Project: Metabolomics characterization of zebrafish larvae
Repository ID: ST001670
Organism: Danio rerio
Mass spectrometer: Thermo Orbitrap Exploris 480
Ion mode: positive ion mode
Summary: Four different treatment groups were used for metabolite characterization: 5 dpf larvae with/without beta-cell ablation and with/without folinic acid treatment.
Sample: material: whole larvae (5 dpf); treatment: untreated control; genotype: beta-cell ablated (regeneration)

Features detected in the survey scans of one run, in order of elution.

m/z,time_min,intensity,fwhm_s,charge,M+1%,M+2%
381.146,2.19,9.7e4,5,-,-,-
323.143,2.19,8.6e4,6,1,30,-
606.413,2.19,7.8e4,4,-,-,-
236.165,2.20,9.8e4,6,-,-,-
340.194,2.20,8.7e4,7,-,-,-
367.284,2.22,7.2e5,6,1,29,-
349.199,2.22,1.1e5,5,-,-,-
330.264,2.24,8.0e5,5,1,12,-
306.173,2.24,6.7e5,6,-,-,-
387.139,2.24,6.6e5,3,-,-,-
284.122,2.24,6.4e5,7,-,-,-
328.212,2.24,6.1e5,7,1,17,-
295.190,2.24,6.0e5,16,-,-,-
320.189,2.24,6.0e5,7,1,17,-
277.180,2.24,5.0e5,6,1,23,-
318.173,2.24,5.0e5,4,1,13,-
313.238,2.24,4.8e5,9,1,19,-
385.274,2.24,4.8e5,6,1,28,-
624.447,2.24,4.7e5,6,-,-,-
398.241,2.24,4.6e5,3,-,-,-
760.585,2.24,4.3e5,3,1,42,-
329.153,2.24,4.2e5,6,-,-,-
557.287,2.24,4.2e5,4,1,24,-
281.211,2.24,3.7e5,8,1,21,-
812.544,2.24,3.5e5,4,1,50,18
564.321,2.24,3.3e5,3,1,22,-
87.625,2.24,3.1e5,3,-,-,-
406.205,2.24,3.1e5,6,-,-,-
349.274,2.24,2.9e5,4,-,-,-
338.200,2.24,2.9e5,6,-,-,-
499.353,2.24,2.8e5,6,1,31,-
539.277,2.24,2.8e5,4,1,40,-
327.217,2.24,2.6e5,5,-,-,-
330.137,2.24,2.5e5,9,-,-,-
293.211,2.24,2.4e5,14,-,-,-
434.313,2.24,2.4e5,3,-,-,-
764.554,2.24,2.3e5,3,-,-,-
786.528,2.24,2.2e5,7,1,78,-
817.650,2.24,2.2e5,6,-,-,-
325.237,2.24,2.1e5,3,-,-,-
